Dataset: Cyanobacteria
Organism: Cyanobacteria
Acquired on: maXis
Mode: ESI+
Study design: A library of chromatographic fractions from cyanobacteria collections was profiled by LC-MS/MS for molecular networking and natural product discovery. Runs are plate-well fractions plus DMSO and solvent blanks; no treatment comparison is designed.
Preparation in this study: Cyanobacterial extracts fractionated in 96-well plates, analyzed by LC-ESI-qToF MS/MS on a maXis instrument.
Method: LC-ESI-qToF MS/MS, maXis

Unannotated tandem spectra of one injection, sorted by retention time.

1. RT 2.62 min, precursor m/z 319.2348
No. mz RA
1 109.1010 44
2 137.9996 38
3 162.9748 100
4 163.1234 42
5 179.9637 40
6 180.9830 62
7 182.9867 38
8 239.1247 39
9 242.9701 38
10 317.2106 83

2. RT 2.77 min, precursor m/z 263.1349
No. mz RA
1 100.9933 44
2 147.0449 43
3 178.9522 50
4 182.0901 62
5 184.0484 43
6 201.1650 47
7 216.0612 52
8 220.1047 70
9 248.1452 62
10 261.1277 100

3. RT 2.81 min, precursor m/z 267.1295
No. mz RA
1 149.1320 73
2 159.1161 100
3 165.9510 68
4 178.0847 74
5 186.9643 74
6 193.0607 68
7 204.0594 69
8 204.1077 83
9 205.2006 69
10 250.0040 76

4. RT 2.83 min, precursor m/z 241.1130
No. mz RA
1 120.9802 36
2 137.0581 53
3 140.1479 52
4 162.9729 100
5 167.0687 37
6 169.0042 36
7 179.0894 34
8 180.0598 33
9 180.9849 51
10 239.1241 62

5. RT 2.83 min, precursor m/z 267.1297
No. mz RA
1 94.1228 60
2 155.0864 57
3 189.0892 96
4 191.1140 60
5 197.0192 64
6 209.0791 92
7 221.1470 60
8 229.0684 59
9 249.1132 100
10 265.1455 82

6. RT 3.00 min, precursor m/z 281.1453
No. mz RA
1 198.1071 30
2 223.0951 41
3 235.2034 38
4 239.0892 100
5 240.0919 35
6 252.1369 41
7 261.0446 30
8 265.1557 30
9 271.1367 28
10 279.1604 37

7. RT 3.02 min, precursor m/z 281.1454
No. mz RA
1 163.1208 45
2 209.1127 51
3 210.1045 46
4 221.1114 48
5 223.0919 100
6 235.2125 47
7 251.2375 58
8 252.1380 49
9 279.1206 54
10 279.1532 75

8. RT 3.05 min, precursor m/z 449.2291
No. mz RA
1 213.0914 40
2 299.1640 42
3 341.1598 41
4 342.1608 45
5 345.1388 42
6 351.1735 47
7 357.1747 40
8 389.1935 100
9 417.1896 87
10 447.1881 60

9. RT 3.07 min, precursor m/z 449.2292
No. mz RA
1 287.1357 54
2 302.1452 50
3 371.1798 46
4 373.2000 74
5 389.1924 52
6 417.1790 53
7 417.2094 48
8 447.1754 48
9 447.1905 52
10 447.2430 100

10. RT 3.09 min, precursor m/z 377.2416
No. mz RA
1 215.1048 20
2 301.1797 20
3 302.1797 21
4 313.1022 26
5 317.1706 22
6 345.1775 23
7 345.2121 25
8 357.2068 40
9 359.2216 29
10 375.2159 100

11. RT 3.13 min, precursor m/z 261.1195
No. mz RA
1 107.0865 70
2 121.1029 68
3 124.0964 67
4 144.1071 70
5 151.1429 72
6 155.1039 100
7 165.0909 70
8 170.1143 69
9 195.0249 74
10 225.1590 68

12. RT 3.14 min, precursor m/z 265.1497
No. mz RA
1 105.0723 4
2 129.0922 10
3 147.0850 6
4 147.1206 8
5 189.0947 4
6 196.1323 4
7 229.1619 6
8 247.1246 5
9 263.1265 100
10 263.1644 6

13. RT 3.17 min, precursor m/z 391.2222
No. mz RA
1 149.0245 62
2 173.0874 35
3 299.1570 47
4 315.1961 47
5 327.1573 32
6 357.1620 31
7 359.1830 100
8 360.1860 54
9 375.2293 41
10 389.1918 57

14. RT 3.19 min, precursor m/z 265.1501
No. mz RA
1 107.0910 57
2 119.0883 69
3 146.1128 55
4 158.0261 58
5 203.1110 100
6 204.1076 73
7 245.1478 55
8 247.1327 70
9 249.1482 80
10 254.1064 64

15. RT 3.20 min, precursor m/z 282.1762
No. mz RA
1 101.0057 9
2 105.0682 8
3 145.1045 8
4 147.9993 6
5 203.1037 100
6 204.1071 8
7 221.1119 12
8 222.1202 8
9 223.1314 8
10 235.2092 7

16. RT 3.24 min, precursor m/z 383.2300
No. mz RA
1 160.0506 8
2 182.0968 4
3 203.1046 100
4 204.1076 13
5 221.1086 12
6 223.0977 5
7 303.1583 5
8 343.1593 5
9 365.1367 5
10 381.1938 6

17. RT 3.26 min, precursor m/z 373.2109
No. mz RA
1 151.1232 32
2 229.1266 33
3 290.0113 22
4 293.1513 27
5 311.1045 30
6 341.1713 86
7 343.1861 46
8 355.1866 100
9 357.1950 23
10 371.1913 42

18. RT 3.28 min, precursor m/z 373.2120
No. mz RA
1 150.0687 27
2 191.0720 41
3 285.1436 32
4 286.1592 30
5 328.1604 33
6 341.1685 54
7 344.1851 31
8 355.1865 41
9 357.2076 31
10 371.1841 100

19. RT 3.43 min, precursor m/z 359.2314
No. mz RA
1 107.0886 28
2 132.0932 28
3 161.0961 34
4 173.0933 38
5 191.1108 27
6 208.1032 26
7 326.1797 36
8 329.2035 34
9 339.1913 28
10 357.2013 100

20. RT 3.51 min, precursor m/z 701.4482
No. mz RA
1 165.0578 22
2 205.0383 9
3 219.0999 16
4 236.1002 9
5 241.1321 9
6 359.2200 100
7 360.2231 26
8 365.1917 48
9 366.1895 30
10 417.2311 9

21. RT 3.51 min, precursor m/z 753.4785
No. mz RA
1 245.1181 14
2 359.2201 100
3 360.2231 21
4 361.2281 14
5 371.1727 14
6 389.1984 21
7 411.1742 25
8 415.2155 28
9 417.2265 41
10 418.2285 16

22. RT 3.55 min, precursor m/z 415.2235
No. mz RA
1 105.0681 29
2 197.1167 30
3 219.1013 28
4 227.1822 31
5 329.1934 37
6 355.1825 31
7 356.1228 28
8 358.2069 37
9 397.1962 38
10 413.2649 100

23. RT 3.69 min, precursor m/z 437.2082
No. mz RA
1 131.0867 70
2 139.0768 79
3 148.0721 71
4 152.0492 69
5 205.0437 81
6 217.0949 84
7 303.1602 83
8 421.2014 100
9 434.2059 83
10 435.2484 88

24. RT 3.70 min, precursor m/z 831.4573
No. mz RA
1 279.0555 3
2 371.1977 3
3 417.2205 16
4 435.2128 4
5 437.1931 100
6 438.1961 25
7 439.1997 6
8 440.2097 3
9 517.6797 4
10 532.2142 5

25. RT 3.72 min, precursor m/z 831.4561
No. mz RA
1 417.2246 11
2 437.1930 100
3 438.1958 28
4 439.1979 5
5 453.1599 3

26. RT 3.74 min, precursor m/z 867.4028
No. mz RA
1 289.1788 5
2 406.2320 5
3 437.1883 9
4 438.1915 7
5 453.1673 100
6 454.1690 35
7 455.1669 18
8 473.2058 7
9 477.2243 5
10 491.9402 5

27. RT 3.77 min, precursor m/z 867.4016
No. mz RA
1 437.1940 12
2 452.2168 4
3 453.1679 100
4 454.1719 30
5 454.2974 4
6 455.1680 13
7 456.1748 5
8 473.2274 3
9 607.3127 4
10 802.4091 4

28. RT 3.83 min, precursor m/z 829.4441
No. mz RA
1 177.0240 6
2 259.0895 8
3 384.0759 6
4 417.2265 15
5 437.1920 100
6 438.1989 51
7 439.2032 10
8 526.1237 6
9 541.1696 6
10 651.0798 8

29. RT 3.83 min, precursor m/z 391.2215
No. mz RA
1 149.0236 21
2 151.0341 16
3 191.0680 100
4 195.1248 13
5 207.1020 11
6 245.1160 19
7 247.1312 29
8 303.1184 15
9 305.1373 17
10 357.2016 14

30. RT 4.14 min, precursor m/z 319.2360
No. mz RA
1 105.0709 72
2 147.1256 56
3 164.1284 44
4 167.1419 55
5 173.1293 56
6 195.1080 44
7 233.1535 83
8 301.2150 96
9 303.2372 100
10 317.2135 90

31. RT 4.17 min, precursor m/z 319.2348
No. mz RA
1 145.0988 38
2 227.1795 40
3 228.1902 39
4 233.1577 39
5 257.2272 42
6 261.1855 100
7 285.2219 35
8 286.2277 43
9 303.2329 43
10 317.2097 81

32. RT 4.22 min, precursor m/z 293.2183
No. mz RA
1 140.1133 51
2 160.1338 80
3 183.1207 72
4 207.1004 56
5 255.1745 68
6 273.1846 78
7 273.2181 67
8 274.1928 55
9 291.1517 69
10 291.1908 100

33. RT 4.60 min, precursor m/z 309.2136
No. mz RA
1 121.0614 100
2 165.0857 31
3 183.0971 29
4 193.1232 37
5 194.1285 80
6 205.0873 37
7 209.1118 30
8 223.1273 57
9 235.1312 56
10 291.1943 68

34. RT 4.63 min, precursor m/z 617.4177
No. mz RA
1 159.0409 11
2 165.0517 21
3 173.0589 9
4 309.2050 58
5 310.2047 11
6 313.1804 14
7 331.1890 100
8 332.1909 23
9 333.1972 13
10 335.2170 12

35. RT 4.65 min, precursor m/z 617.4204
No. mz RA
1 165.0534 8
2 205.0835 7
3 257.1194 16
4 309.2009 18
5 310.2086 11
6 313.1765 18
7 314.1906 7
8 331.1847 100
9 332.1884 13
10 333.2034 12

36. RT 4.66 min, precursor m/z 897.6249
No. mz RA
1 239.0949 69
2 257.1067 60
3 275.1170 28
4 307.1561 49
5 325.1695 55
6 343.1788 35
7 507.2970 27
8 611.3804 100
9 612.3805 34
10 617.3964 22

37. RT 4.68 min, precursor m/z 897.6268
No. mz RA
1 239.0937 54
2 257.1063 59
3 275.1149 26
4 307.1570 68
5 325.1675 70
6 343.1777 42
7 439.2388 27
8 507.2970 24
9 611.3814 100
10 612.3844 30

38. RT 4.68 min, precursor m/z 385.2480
No. mz RA
1 109.0988 4
2 170.9519 4
3 215.0330 4
4 235.1306 22
5 236.1351 6
6 257.1008 5
7 291.1924 5
8 309.2039 100
9 310.2053 20
10 383.2096 4

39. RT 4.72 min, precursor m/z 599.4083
No. mz RA
1 121.0589 5
2 235.1316 23
3 236.1350 10
4 309.2048 100
5 310.2078 92
6 311.2076 14
7 313.1737 20
8 314.1756 5
9 315.1829 4
10 331.1888 4

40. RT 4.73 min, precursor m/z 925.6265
No. mz RA
1 233.1127 14
2 313.1775 20
3 314.1795 24
4 331.1863 53
5 353.1690 19
6 639.3829 100
7 640.3833 29
8 641.3911 20
9 922.0089 58
10 923.0192 30

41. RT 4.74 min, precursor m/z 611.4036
No. mz RA
1 239.0960 60
2 257.1043 100
3 275.1164 40
4 276.1144 23
5 307.1585 63
6 325.1674 68
7 326.1710 23
8 343.1837 41
9 344.1783 21
10 508.3077 13

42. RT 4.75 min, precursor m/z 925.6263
No. mz RA
1 257.1102 25
2 313.1732 24
3 331.1874 28
4 332.1908 13
5 353.1718 16
6 639.3803 100
7 640.3818 20
8 641.3837 17
9 921.9998 50
10 923.0012 22

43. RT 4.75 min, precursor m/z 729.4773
No. mz RA
1 235.1315 28
2 309.2035 100
3 310.2068 39
4 323.2017 29
5 383.2164 93
6 443.2409 97
7 444.2391 55
8 445.2497 22
9 459.2423 17
10 461.2509 19

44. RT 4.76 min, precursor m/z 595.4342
No. mz RA
1 121.0624 3
2 194.1298 2
3 235.1305 30
4 236.1350 4
5 309.2046 100
6 310.2071 23
7 311.2087 2

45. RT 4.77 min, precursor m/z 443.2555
No. mz RA
1 181.1292 10
2 227.1064 10
3 245.1058 20
4 251.1981 14
5 357.1863 12
6 383.2179 100
7 384.2219 18
8 385.2206 11
9 425.2404 26
10 441.3019 22

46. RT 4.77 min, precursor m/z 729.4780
No. mz RA
1 235.1300 22
2 309.2021 71
3 310.2039 18
4 323.1990 12
5 383.2194 54
6 384.2191 23
7 401.2352 8
8 441.3082 11
9 443.2395 100
10 444.2432 32

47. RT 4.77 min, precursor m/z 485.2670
No. mz RA
1 183.1361 23
2 185.1405 13
3 365.2110 34
4 383.2190 28
5 425.2350 19
6 443.2411 100
7 444.2414 24
8 461.2547 17
9 462.2560 15
10 483.2376 13

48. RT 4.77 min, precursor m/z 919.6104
No. mz RA
1 257.1019 62
2 347.1577 44
3 433.1844 39
4 459.2275 40
5 461.2225 42
6 529.2719 47
7 633.3619 91
8 634.3674 48
9 635.3808 56
10 639.3765 100

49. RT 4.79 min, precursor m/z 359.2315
No. mz RA
1 115.0483 53
2 123.1144 61
3 165.1242 73
4 171.1135 57
5 227.1801 52
6 271.1150 51
7 289.1253 69
8 301.2091 82
9 303.2248 66
10 357.2115 100

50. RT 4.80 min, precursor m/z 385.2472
No. mz RA
1 149.0937 4
2 195.0944 3
3 235.1310 22
4 236.1317 5
5 239.0973 3
6 291.1865 4
7 309.2036 100
8 310.2069 12
9 311.2041 3
10 325.2154 6

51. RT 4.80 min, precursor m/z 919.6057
No. mz RA
1 257.1120 32
2 307.1519 39
3 313.1759 41
4 347.1493 30
5 429.1780 33
6 529.2806 32
7 597.3497 30
8 633.3598 100
9 634.3626 54
10 639.3795 80

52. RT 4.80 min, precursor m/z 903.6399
No. mz RA
1 239.0917 8
2 245.1083 11
3 257.1138 25
4 313.1739 25
5 314.1808 11
6 331.1851 100
7 332.1929 13
8 485.2575 11
9 617.3965 77
10 618.4077 17

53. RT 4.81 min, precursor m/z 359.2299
No. mz RA
1 121.0700 51
2 123.1254 53
3 147.1199 51
4 152.0557 73
5 157.1014 93
6 171.1198 95
7 185.1380 47
8 201.1681 55
9 301.2155 100
10 357.2047 77

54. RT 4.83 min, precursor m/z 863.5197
No. mz RA
1 323.2025 10
2 325.2213 9
3 383.2187 78
4 384.2123 21
5 386.2442 9
6 403.2463 9
7 404.2575 12
8 443.2399 100
9 444.2405 27
10 486.2416 8

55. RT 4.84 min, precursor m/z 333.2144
No. mz RA
1 195.0919 19
2 205.1181 20
3 207.1011 78
4 217.0784 26
5 246.1605 100
6 247.1612 25
7 257.1100 38
8 287.1644 25
9 313.1739 23
10 331.1875 31

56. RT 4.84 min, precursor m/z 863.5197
No. mz RA
1 324.1887 9
2 325.2149 9
3 343.2231 13
4 383.2193 59
5 384.2168 32
6 386.2350 11
7 401.2337 12
8 443.2372 100
9 444.2429 31
10 485.2500 12

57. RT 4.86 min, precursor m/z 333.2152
No. mz RA
1 206.1284 17
2 207.0990 68
3 229.0764 16
4 245.1510 15
5 246.1594 100
6 247.1626 22
7 278.1527 22
8 287.1590 29
9 313.1750 14
10 331.1861 22

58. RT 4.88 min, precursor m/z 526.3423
No. mz RA
1 234.0845 50
2 269.1841 50
3 301.1264 50
4 309.2448 54
5 323.1430 100
6 339.1285 51
7 353.1892 55
8 379.1595 65
9 426.2438 50
10 443.2625 50

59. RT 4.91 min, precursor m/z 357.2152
No. mz RA
1 190.0951 15
2 229.1199 77
3 230.1237 13
4 233.1120 16
5 261.0994 16
6 270.1577 100
7 287.1595 15
8 302.1505 14
9 355.1847 17
10 355.2802 13

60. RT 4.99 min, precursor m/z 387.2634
No. mz RA
1 107.0000 9
2 123.1209 10
3 131.0816 9
4 149.0291 12
5 171.1212 9
6 207.0983 39
7 309.2026 100
8 310.2083 19
9 327.2275 11
10 387.2660 15

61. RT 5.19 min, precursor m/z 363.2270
No. mz RA
1 152.1451 21
2 159.0760 20
3 185.1273 28
4 187.1929 21
5 213.0312 19
6 215.1328 19
7 260.1520 20
8 281.1001 31
9 331.1535 19
10 361.2361 100

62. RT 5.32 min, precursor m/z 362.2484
No. mz RA
1 95.0925 63
2 125.0625 77
3 197.1453 73
4 213.0081 68
5 282.1353 67
6 322.1221 73
7 327.2302 100
8 328.1593 58
9 333.2459 58
10 347.2633 65

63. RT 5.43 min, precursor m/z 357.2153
No. mz RA
1 150.0683 10
2 179.0689 12
3 191.0688 100
4 213.1253 51
5 231.1013 71
6 232.1040 16
7 279.1941 17
8 299.2074 14
9 339.1923 17
10 355.1789 14

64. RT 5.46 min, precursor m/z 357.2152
No. mz RA
1 121.0229 9
2 179.0672 15
3 187.0351 12
4 191.0679 100
5 192.0741 9
6 213.1225 18
7 231.1007 20
8 279.1908 8
9 337.1808 11
10 339.1935 8

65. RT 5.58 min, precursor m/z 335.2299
No. mz RA
1 135.0083 13
2 165.0526 100
3 165.0986 10
4 206.1280 96
5 220.1424 10
6 223.1293 14
7 234.1612 13
8 275.1622 19
9 320.2391 11
10 333.1954 27

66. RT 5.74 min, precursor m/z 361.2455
No. mz RA
1 91.0564 39
2 161.1377 38
3 193.0818 66
4 221.1200 42
5 230.1354 57
6 273.1461 51
7 283.1988 40
8 305.2425 38
9 321.1265 38
10 359.2195 100

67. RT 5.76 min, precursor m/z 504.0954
No. mz RA
1 96.0806 17
2 149.1272 10
3 168.0341 81
4 170.0333 54
5 172.0241 10
6 320.0146 12
7 348.0105 62
8 349.0117 20
9 350.0058 100
10 352.0033 32

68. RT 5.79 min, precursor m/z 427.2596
No. mz RA
1 109.0637 3
2 175.1451 5
3 187.1219 3
4 199.1471 3
5 307.2090 3
6 316.0553 3
7 361.1981 3
8 367.2242 100
9 368.2289 30
10 369.2389 5

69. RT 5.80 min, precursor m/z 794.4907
No. mz RA
1 109.1052 63
2 334.1938 83
3 361.2298 87
4 363.1918 60
5 363.2526 67
6 367.2275 78
7 392.2836 79
8 428.2469 100
9 722.4052 69
10 723.4102 69

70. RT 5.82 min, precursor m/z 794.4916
No. mz RA
1 246.1683 14
2 319.1112 12
3 336.1968 13
4 391.2444 17
5 427.2479 21
6 428.2520 16
7 445.2419 12
8 722.4062 100
9 723.3973 18
10 766.4534 16

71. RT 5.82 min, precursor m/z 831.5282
No. mz RA
1 306.1532 6
2 367.2243 100
3 368.2268 31
4 410.1586 6
5 427.2445 98
6 428.2442 23
7 429.1199 6
8 429.2616 9
9 468.1987 6
10 599.3229 6

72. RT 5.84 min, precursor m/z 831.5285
No. mz RA
1 179.0710 6
2 307.2041 5
3 367.2236 44
4 368.2292 20
5 369.2316 7
6 375.2155 4
7 424.2468 5
8 427.2470 100
9 428.2486 31
10 429.2504 8

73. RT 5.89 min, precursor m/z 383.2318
No. mz RA
1 122.1099 63
2 185.1082 80
3 237.0161 61
4 281.1199 94
5 286.1557 66
6 293.1257 82
7 319.2389 84
8 322.1931 60
9 355.1443 100
10 381.2549 63

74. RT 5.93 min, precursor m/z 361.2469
No. mz RA
1 147.1151 52
2 187.1194 61
3 187.1466 80
4 209.1177 55
5 228.1092 55
6 244.1005 65
7 255.2053 54
8 265.1482 95
9 272.1205 75
10 359.2231 100

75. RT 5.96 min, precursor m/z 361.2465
No. mz RA
1 143.1273 69
2 151.0110 67
3 157.1074 78
4 158.9656 66
5 179.9800 68
6 190.9350 69
7 207.1001 100
8 317.0680 67
9 343.2339 71
10 359.2222 95

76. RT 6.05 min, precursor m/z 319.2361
No. mz RA
1 123.1169 15
2 133.0990 12
3 139.1164 13
4 145.0984 12
5 161.0976 30
6 171.1189 20
7 275.1981 16
8 301.2149 57
9 303.2296 17
10 317.2079 100

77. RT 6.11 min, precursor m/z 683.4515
No. mz RA
1 163.1134 53
2 209.1234 58
3 227.0647 55
4 335.1221 100
5 369.2470 59
6 373.2373 57
7 390.2535 59
8 507.2365 55
9 583.6094 59
10 597.3110 75

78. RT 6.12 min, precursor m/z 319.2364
No. mz RA
1 117.0671 46
2 123.1187 42
3 165.1308 29
4 185.1012 29
5 217.1271 33
6 217.1575 34
7 235.1696 34
8 301.2160 100
9 302.2163 33
10 317.2120 90

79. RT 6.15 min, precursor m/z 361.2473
No. mz RA
1 150.0658 36
2 191.0703 30
3 215.1394 30
4 300.2349 20
5 301.1410 29
6 301.2143 33
7 318.2405 28
8 341.1979 21
9 357.1872 21
10 359.2173 100

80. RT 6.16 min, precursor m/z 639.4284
No. mz RA
1 161.2006 41
2 262.0677 37
3 293.2289 35
4 313.1900 36
5 317.2059 36
6 337.2425 71
7 361.2339 100
8 363.2493 50
9 483.2816 36
10 575.4291 37

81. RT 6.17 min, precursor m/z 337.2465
No. mz RA
1 121.0638 15
2 149.0941 100
3 167.1060 13
4 194.1269 28
5 222.1641 16
6 223.1291 17
7 263.1617 43
8 319.2251 24
9 320.2305 15
10 335.2152 13

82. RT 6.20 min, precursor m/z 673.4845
No. mz RA
1 191.0682 50
2 192.0697 16
3 245.1118 14
4 263.1582 19
5 337.2340 39
6 359.2167 100
7 360.2236 49
8 361.2399 59
9 362.2366 23
10 363.2443 22

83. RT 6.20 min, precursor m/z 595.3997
No. mz RA
1 167.1345 65
2 173.0630 68
3 239.1002 100
4 247.1638 76
5 271.1628 65
6 319.2221 78
7 327.2656 86
8 335.1838 65
9 342.9977 71
10 353.2085 69

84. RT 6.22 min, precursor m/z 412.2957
No. mz RA
1 149.0899 16
2 185.0896 16
3 198.0876 16
4 296.2016 14
5 297.2114 16
6 315.2177 12
7 329.1923 18
8 337.2368 100
9 338.2414 15
10 395.2762 13

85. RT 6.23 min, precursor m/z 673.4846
No. mz RA
1 188.0757 12
2 191.0678 25
3 232.1464 13
4 245.1103 14
5 257.1093 24
6 337.2354 26
7 342.2162 13
8 359.2166 100
9 360.2245 24
10 361.2383 30

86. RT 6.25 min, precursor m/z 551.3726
No. mz RA
1 104.9214 60
2 146.0911 58
3 154.0598 57
4 222.1578 57
5 269.1319 63
6 451.2353 58
7 461.2295 57
8 473.3437 66
9 496.4861 75
10 549.2427 100

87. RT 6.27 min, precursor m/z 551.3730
No. mz RA
1 132.9840 82
2 134.0944 98
3 150.1271 86
4 199.0910 100
5 215.0887 91
6 223.1247 85
7 230.1205 80
8 396.4753 86
9 502.1277 82
10 517.7792 82

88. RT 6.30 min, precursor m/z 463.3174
No. mz RA
1 121.0636 84
2 131.0960 84
3 155.0966 85
4 166.0895 89
5 201.0724 84
6 213.0951 84
7 216.0588 100
8 308.1482 87
9 324.1962 97
10 460.3421 89

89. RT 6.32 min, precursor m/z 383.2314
No. mz RA
1 80.0329 18
2 135.1425 16
3 185.1164 16
4 190.1057 16
5 198.1519 18
6 213.1220 25
7 229.1259 16
8 323.1997 100
9 324.1997 18
10 363.1938 16

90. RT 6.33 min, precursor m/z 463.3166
No. mz RA
1 161.1275 38
2 215.0903 37
3 306.2616 39
4 323.1872 41
5 353.1825 40
6 367.2924 40
7 377.2104 53
8 420.2080 37
9 443.3682 45
10 460.3478 100

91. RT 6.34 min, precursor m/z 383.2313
No. mz RA
1 219.0964 14
2 221.2359 12
3 262.0999 13
4 323.1982 100
5 324.2030 13
6 325.2128 14
7 341.2117 41
8 341.2573 15
9 365.2147 17
10 367.2302 13

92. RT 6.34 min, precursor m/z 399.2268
No. mz RA
1 149.0238 72
2 244.0335 100
3 245.0524 58
4 289.1406 83
5 301.1477 91
6 319.2206 87
7 321.2474 68
8 335.1812 75
9 381.2057 60
10 397.1962 59

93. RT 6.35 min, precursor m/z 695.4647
No. mz RA
1 323.1980 46
2 331.2241 29
3 332.2273 17
4 337.2334 35
5 341.2010 20
6 359.2187 33
7 361.2369 18
8 383.2191 100
9 384.2206 31
10 385.2339 33

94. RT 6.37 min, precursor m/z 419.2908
No. mz RA
1 125.0580 46
2 130.9525 58
3 133.1012 49
4 159.1237 46
5 166.1049 64
6 309.1967 46
7 333.1622 70
8 335.1878 62
9 336.2048 50
10 337.2427 100

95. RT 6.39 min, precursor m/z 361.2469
No. mz RA
1 151.0360 100
2 188.0788 21
3 215.1533 20
4 217.0809 29
5 229.0820 37
6 233.1176 33
7 303.2270 20
8 341.2068 39
9 343.2238 20
10 359.2149 55

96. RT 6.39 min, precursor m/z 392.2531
No. mz RA
1 137.0696 60
2 149.0213 100
3 150.0323 69
4 169.1261 73
5 187.1168 68
6 211.1509 59
7 229.1578 73
8 279.1523 64
9 331.2175 89
10 390.3076 70

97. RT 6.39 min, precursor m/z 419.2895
No. mz RA
1 151.1187 67
2 177.1107 68
3 181.0867 70
4 201.1655 71
5 221.1427 82
6 297.1909 71
7 339.2369 84
8 359.2029 100
9 380.2188 68
10 417.1959 71

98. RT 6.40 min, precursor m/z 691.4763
No. mz RA
1 323.1987 14
2 331.2237 100
3 332.2301 28
4 335.1879 9
5 378.2969 11
6 383.2239 29
7 384.2219 9
8 385.2313 8
9 392.2425 8
10 399.2183 8

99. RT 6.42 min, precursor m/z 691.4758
No. mz RA
1 229.0808 11
2 323.1956 25
3 331.2273 100
4 332.2290 24
5 375.2514 13
6 383.2113 18
7 384.2294 14
8 385.2301 12
9 387.2137 12
10 392.2442 20

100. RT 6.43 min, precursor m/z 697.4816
No. mz RA
1 323.1943 27
2 359.2153 32
3 361.2430 25
4 363.2519 27
5 383.2137 30
6 385.2376 21
7 392.2426 100
8 393.2433 23
9 399.2124 30
10 695.4512 20

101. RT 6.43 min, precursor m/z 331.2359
No. mz RA
1 137.0973 4
2 153.0906 4
3 155.1118 4
4 195.0953 4
5 207.0999 100
6 208.1026 7
7 221.2235 4
8 263.2422 11
9 279.2382 4
10 329.2452 12

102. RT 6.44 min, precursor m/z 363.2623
No. mz RA
1 147.1182 12
2 152.0470 12
3 163.0703 12
4 193.0846 100
5 194.0834 17
6 233.1143 39
7 335.1844 14
8 361.1459 12
9 361.2381 44
10 361.3085 14

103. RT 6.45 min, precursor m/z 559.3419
No. mz RA
1 131.0915 45
2 141.9967 56
3 224.0771 44
4 225.0706 44
5 229.0900 46
6 281.0983 100
7 297.2458 46
8 331.2226 69
9 399.2852 86
10 400.2874 55

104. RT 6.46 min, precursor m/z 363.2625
No. mz RA
1 133.1053 24
2 164.1546 26
3 193.0551 26
4 193.0864 100
5 194.0820 50
6 209.0576 25
7 233.1131 39
8 259.1362 26
9 312.1110 26
10 360.2546 24

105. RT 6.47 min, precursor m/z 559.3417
No. mz RA
1 164.0796 38
2 227.0952 40
3 233.1463 50
4 243.1342 59
5 268.0925 38
6 281.1018 60
7 282.0976 42
8 393.1861 54
9 399.2837 100
10 557.3519 46

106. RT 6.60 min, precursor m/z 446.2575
No. mz RA
1 212.1696 75
2 264.9388 78
3 290.7646 74
4 303.1501 80
5 329.2050 91
6 331.2238 75
7 363.8767 78
8 380.9251 91
9 413.4941 92
10 443.2211 100

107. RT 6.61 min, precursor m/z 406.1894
No. mz RA
1 105.0398 72
2 327.2235 85
3 328.2564 100
4 331.1173 68
5 331.2233 95
6 332.2289 67
7 353.6502 75
8 361.2327 73
9 403.1690 73
10 404.2289 85

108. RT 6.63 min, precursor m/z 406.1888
No. mz RA
1 193.0105 42
2 215.1415 43
3 237.1203 37
4 240.1937 45
5 327.2419 71
6 331.2248 100
7 342.2249 40
8 403.2671 68
9 404.2353 94
10 404.2836 98

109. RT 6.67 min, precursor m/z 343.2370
No. mz RA
1 129.0833 55
2 149.0956 100
3 158.9631 64
4 165.0936 58
5 213.1722 56
6 260.1361 66
7 283.2246 61
8 286.3140 59
9 341.1910 86
10 341.2185 81

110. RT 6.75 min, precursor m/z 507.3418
No. mz RA
1 194.1294 45
2 209.1168 38
3 235.1315 100
4 239.1256 45
5 291.1902 63
6 365.2620 64
7 373.9041 40
8 412.2215 56
9 505.2600 39
10 505.3156 38

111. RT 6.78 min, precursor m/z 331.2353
No. mz RA
1 133.1011 54
2 145.1023 57
3 159.1185 92
4 166.0637 56
5 173.1311 92
6 185.1322 54
7 201.1596 100
8 241.2121 68
9 287.2099 59
10 329.2497 67

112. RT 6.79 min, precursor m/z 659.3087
No. mz RA
1 221.1146 37
2 349.1843 42
3 360.2179 50
4 465.2251 37
5 480.1468 37
6 499.0656 44
7 537.2908 100
8 538.2998 56
9 565.2780 46
10 566.2838 49

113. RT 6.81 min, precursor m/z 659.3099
No. mz RA
1 321.2333 69
2 537.2764 90
3 538.2867 100
4 562.2944 76
5 565.2733 63
6 566.2831 90
7 567.2936 70
8 631.2568 82
9 631.2911 76
10 632.3026 62

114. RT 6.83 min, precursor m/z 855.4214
No. mz RA
1 261.1092 4
2 390.3442 4
3 438.1933 100
4 438.3176 5
5 439.1948 23
6 440.1932 75
7 441.1920 23
8 442.1911 20
9 442.2596 4
10 443.1844 3

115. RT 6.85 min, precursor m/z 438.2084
No. mz RA
1 105.0663 51
2 105.0822 56
3 175.1474 54
4 201.0300 57
5 201.1682 57
6 216.0850 66
7 239.1773 57
8 273.1651 54
9 309.2141 52
10 436.2776 100

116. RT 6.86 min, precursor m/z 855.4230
No. mz RA
1 438.1944 100
2 439.1971 32
3 440.1909 76
4 441.1961 16
5 442.1896 9
6 442.2551 4
7 443.1969 3

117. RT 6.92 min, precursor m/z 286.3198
No. mz RA
1 135.1127 39
2 140.1134 37
3 149.1343 41
4 167.0943 43
5 171.0692 37
6 238.2304 37
7 241.1904 47
8 249.2589 41
9 269.2987 36
10 284.3332 100

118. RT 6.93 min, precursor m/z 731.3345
No. mz RA
1 377.2295 100
2 378.2377 32
3 379.2374 9
4 457.1588 8
5 535.2772 8
6 609.3120 16
7 657.2740 16
8 685.2956 8
9 727.4714 7
10 729.3266 9
